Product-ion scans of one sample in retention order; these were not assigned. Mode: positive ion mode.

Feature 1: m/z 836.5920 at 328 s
184.0744	14
778.5363	100
818.6055	11
836.6004	50

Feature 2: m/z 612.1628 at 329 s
207.0331	11
223.0632	16
266.9995	6
281.0516	50
297.0821	28
299.0603	7
355.0702	58
371.0960	14
373.0764	4
595.1370	35
612.1616	100

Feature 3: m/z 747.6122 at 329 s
184.0727	31
689.5562	100
747.6011	56

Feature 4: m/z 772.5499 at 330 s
184.0713	10
653.4642	3
669.4500	2
711.5478	1
712.5428	14
713.4202	1
713.4880	1
772.5482	100

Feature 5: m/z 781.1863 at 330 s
184.0733	41
185.0759	5
357.0662	2
358.0667	2
373.1001	3
374.1034	2
448.1187	2
746.1917	5
781.1965	100

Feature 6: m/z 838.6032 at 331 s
184.0736	10
780.5521	100
838.6093	38

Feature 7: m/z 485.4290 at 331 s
59.0625	25
256.2555	1
432.2687	1
452.3670	2
467.3459	2
467.3799	3
468.3952	4
485.4331	100

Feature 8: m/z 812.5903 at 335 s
184.0727	16
752.5167	4
754.5362	100
794.6086	21
812.6011	83

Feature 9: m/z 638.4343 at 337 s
88.1137	15
279.1169	4
335.1822	5
509.1864	26
565.2490	18
621.3102	100
638.4340	83

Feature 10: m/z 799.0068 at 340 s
149.0252	15
167.0303	11
184.0730	100
391.2826	82
391.3061	11
392.2957	19
626.0288	11
697.2614	13
756.5505	12
756.5867	10
763.6252	21
778.5260	25
778.5458	14
779.5373	18
780.5759	13
780.6023	14
794.5184	12
799.0087	14

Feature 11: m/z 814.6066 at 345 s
184.0735	11
756.5542	100
814.6070	29

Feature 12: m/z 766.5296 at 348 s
184.0738	100
185.0761	14
577.5092	13
583.4890	12
625.5234	38
646.4861	13
666.4869	26
703.5682	35
703.5999	16
704.5779	33
707.4482	13
707.4755	13
708.5847	12
708.5998	11
725.5360	33
725.5662	76
726.5557	66
756.5397	13

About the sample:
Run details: run type: pooled QC; method: reversed-phase LC-MS QTOF positive mode
Dataset: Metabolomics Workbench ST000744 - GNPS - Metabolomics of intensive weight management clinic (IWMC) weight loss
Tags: Metabolomics Workbench, ST000744, MS analysis
